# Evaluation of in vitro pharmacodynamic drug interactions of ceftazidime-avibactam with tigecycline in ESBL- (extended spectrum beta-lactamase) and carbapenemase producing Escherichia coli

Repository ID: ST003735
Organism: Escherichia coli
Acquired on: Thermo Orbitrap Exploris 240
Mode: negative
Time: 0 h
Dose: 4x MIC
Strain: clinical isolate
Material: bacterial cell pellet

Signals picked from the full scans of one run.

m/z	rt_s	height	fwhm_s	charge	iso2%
245.1396	95	2.0e5	2	-	-
243.1240	95	1.7e5	4	-	-
225.1498	95	1.5e5	8	-	-
215.0152	95	1.3e5	2	-	-
329.2337	95	1.3e5	9	-	-
675.4783	95	1.2e5	7	-	-
127.8976	95	1.1e5	3	-	-
285.2073	95	1.1e5	6	-	-
237.1134	95	9.5e4	5	-	-
101.0609	96	1.4e6	23	-	-
325.1198	96	1.1e6	3	-	-
223.7987	96	1.1e6	4	-	-
221.8008	96	9.6e5	4	-	-
464.2789	96	7.6e5	4	-	-
225.7961	96	6.3e5	3	-	-
87.0453	96	5.3e5	14	-	-
520.3049	96	5.0e5	3	-	-
492.2738	96	4.4e5	3	-	-
312.7315	96	3.2e5	2	-	-
187.0549	96	2.9e5	3	-	-
352.2136	96	2.6e5	41	-	-
314.7294	96	2.1e5	2	-	-
214.1452	96	1.8e5	3	-	-
324.1123	96	1.4e5	2	-	-
233.0934	97	7.5e5	3	-	-
241.0835	97	4.1e5	4	-	-
153.0672	97	2.2e5	3	-	-
185.0935	97	2.1e5	2	-	-
136.8631	97	1.7e5	3	-	-
424.2478	97	3.6e5	8	-	-
584.2730	97	9.0e4	6	-	-
134.8949	98	5.7e5	9	-	-
319.1303	98	3.2e5	5	1	-
179.0384	98	1.8e5	111	-	-
136.8919	98	1.6e5	9	-	-
285.1127	99	2.3e5	4	-	-
186.0788	99	2.2e5	3	-	-
714.0418	99	2.0e5	6	1	-
137.0247	99	1.1e5	4	-	-
93.0347	100	2.0e5	4	-	-
196.0713	100	1.6e5	3	-	-
172.9582	100	1.3e5	6	-	-
422.2322	100	1.1e5	7	-	-
83.0252	100	2.2e6	3	1	-
109.0409	100	9.2e5	3	-	-
107.0365	100	5.6e5	3	-	-
171.0680	100	5.0e5	4	-	-
132.0569	100	4.5e5	2	-	-
145.0522	100	4.5e5	2	-	-
107.0446	100	4.0e5	3	-	-
157.0523	100	3.8e5	3	-	-
159.0680	100	3.6e5	3	-	-
133.0522	100	3.4e5	2	-	-
171.8318	100	3.4e5	3	-	-
130.0413	100	3.4e5	2	-	-
186.0790	100	3.1e5	2	-	-
163.0628	100	3.1e5	4	-	-
118.0412	100	3.0e5	2	-	-
65.9986	100	3.0e5	2	-	-
131.0365	100	2.7e5	2	-	-
120.0569	100	2.6e5	3	-	-
110.0362	100	2.3e5	3	-	-
148.0519	100	2.1e5	4	-	-
105.0460	100	2.1e5	2	-	-
173.0836	100	1.9e5	4	-	-
136.0518	100	1.7e5	3	-	-
147.0679	100	1.6e5	2	-	-
66.0099	100	1.6e5	4	-	-
138.0675	100	1.5e5	2	-	-
163.9086	100	1.4e5	7	-	-
188.0945	100	1.1e5	4	-	-
107.0253	100	1.0e5	2	-	-
114.9363	100	9.8e4	2	-	-
190.0737	100	9.7e4	7	-	-
206.9329	100	9.3e4	6	-	-
186.1138	101	2.6e5	6	-	-
91.0554	101	2.3e5	4	-	-
204.9350	101	1.5e5	6	-	-
163.0403	102	9.9e5	4	1	-
219.0778	102	1.2e5	6	-	-
691.5002	102	9.1e4	5	-	-
112.0172	102	6.3e5	3	-	-
245.0294	102	4.4e5	2	-	-
136.8634	102	3.2e5	6	-	-
261.0034	102	3.0e5	2	-	-
193.0233	102	1.8e5	3	-	-
329.1530	102	1.3e5	39	-	-
167.8369	103	1.2e6	17	-	-
208.9187	103	1.7e5	4	-	-
106.0412	104	1.4e6	3	-	-
285.1459	105	4.3e5	6	1	9
180.0339	105	1.5e5	4	-	-
160.9358	105	1.2e5	22	-	-
253.1197	105	1.0e5	6	-	-
173.8294	106	1.8e5	37	-	-
159.0680	106	1.6e5	4	-	-
155.8744	107	4.6e5	3	-	-
315.0951	107	1.4e5	5	-	-
157.8727	108	1.7e5	3	-	-
145.0523	109	2.8e5	3	-	-
107.0365	109	2.7e5	6	-	-
132.0569	109	2.6e5	3	-	-
157.0523	109	1.9e5	6	-	-
133.0522	109	1.8e5	6	-	-
186.0788	109	1.5e5	3	-	-
105.0460	109	1.2e5	3	-	-
138.0675	109	9.8e4	11	-	-
233.1046	109	4.4e5	5	1	-
166.0512	110	1.0e5	9	-	-
334.1625	110	9.5e4	6	-	-
271.1666	111	2.4e5	7	1	-
208.9348	111	1.9e5	34	-	-
171.0124	112	3.0e5	4	-	-
263.0443	112	1.2e5	4	-	-
235.1208	112	1.2e5	9	-	-
61.0182	112	2.1e6	16	-	-
83.0252	112	1.3e6	13	-	-
277.1559	112	2.2e5	6	1	-
267.0924	112	2.1e5	6	1	-
132.8680	113	2.0e6	30	-	-
203.0352	113	1.6e6	4	1	-
136.8634	113	5.1e5	11	-	-
202.0273	113	3.3e5	4	-	-
254.2209	113	1.6e5	83	-	-
100.9338	113	1.4e5	7	-	-
141.0171	114	1.1e6	133	-	-
130.9444	114	9.3e4	9	-	-
194.9740	114	2.5e5	2	-	-
171.0679	114	2.4e5	2	-	-
275.0115	114	1.5e5	5	-	-
159.0679	114	1.0e5	4	-	-
253.2175	115	9.1e5	102	-	-
342.2403	116	1.3e6	7	1	2
405.2362	116	5.6e5	9	1	-
378.2173	117	7.0e5	7	1	30
172.8302	117	1.5e5	35	-	-
171.8320	119	4.8e5	34	-	-
170.8335	119	3.3e5	36	-	-
169.8340	119	1.2e6	39	-	-
147.0124	120	1.2e5	6	-	-
196.8532	120	1.0e5	25	-	-
180.9238	121	3.5e5	52	-	-
194.8559	121	1.4e5	24	-	-
167.8369	123	1.2e6	10	-	-
293.0549	124	9.9e4	6	-	-
83.0252	124	2.1e6	2	1	-
109.0409	124	8.4e5	2	-	-
107.0365	124	6.2e5	2	-	-
145.0522	124	6.2e5	2	-	-
91.0303	124	6.0e5	2	-	-
107.0446	124	5.0e5	2	-	-
132.0569	124	4.6e5	2	-	-
124.0518	124	4.5e5	2	-	-
130.0413	124	3.3e5	2	-	-
131.0366	124	3.2e5	2	-	-
92.0255	124	3.2e5	2	-	-
133.0522	124	3.1e5	2	-	-
157.0523	124	3.1e5	2	-	-
118.0413	124	2.7e5	2	-	-
171.0680	124	2.5e5	7	-	-
120.0569	124	2.4e5	2	-	-
163.0628	124	2.3e5	2	-	-
65.9986	124	2.3e5	2	-	-
159.0679	124	2.2e5	2	-	-
186.0789	124	2.0e5	4	-	-
194.9740	124	1.9e5	6	-	-
82.0300	124	1.8e5	2	-	-
147.0679	124	1.8e5	2	-	-
136.0518	124	1.7e5	2	-	-
123.0566	124	1.6e5	2	-	-
110.0362	124	1.6e5	2	-	-
122.0362	124	1.6e5	2	-	-
105.0460	124	1.5e5	2	-	-
148.0518	124	1.5e5	2	-	-
150.0675	124	1.4e5	2	-	-
134.0362	124	1.4e5	2	-	-
95.0252	124	1.3e5	2	-	-
104.0256	124	1.3e5	2	-	-
66.0099	124	1.3e5	4	-	-
121.0522	124	1.2e5	2	-	-
144.0570	124	1.2e5	3	-	-
116.0256	124	1.2e5	2	-	-
96.0569	124	1.2e5	2	-	-
67.0303	124	1.2e5	3	-	-
172.0631	124	1.1e5	7	-	-
134.0726	124	1.1e5	4	-	-
138.0675	124	1.0e5	2	-	-
205.0733	124	1.0e5	3	-	-
107.0252	124	1.0e5	3	-	-
173.0835	124	9.9e4	7	-	-
175.0628	124	9.3e4	11	-	-
90.0099	124	9.2e4	4	-	-
320.0739	125	1.3e5	6	-	-
61.0182	127	2.0e6	6	-	-
136.8634	128	4.1e5	8	-	-
390.1809	128	3.5e5	8	1	34
417.1999	129	4.5e5	8	1	-
354.2041	129	3.6e5	8	1	-
271.1302	129	1.1e5	6	-	-
480.2026	129	1.0e5	4	1	-
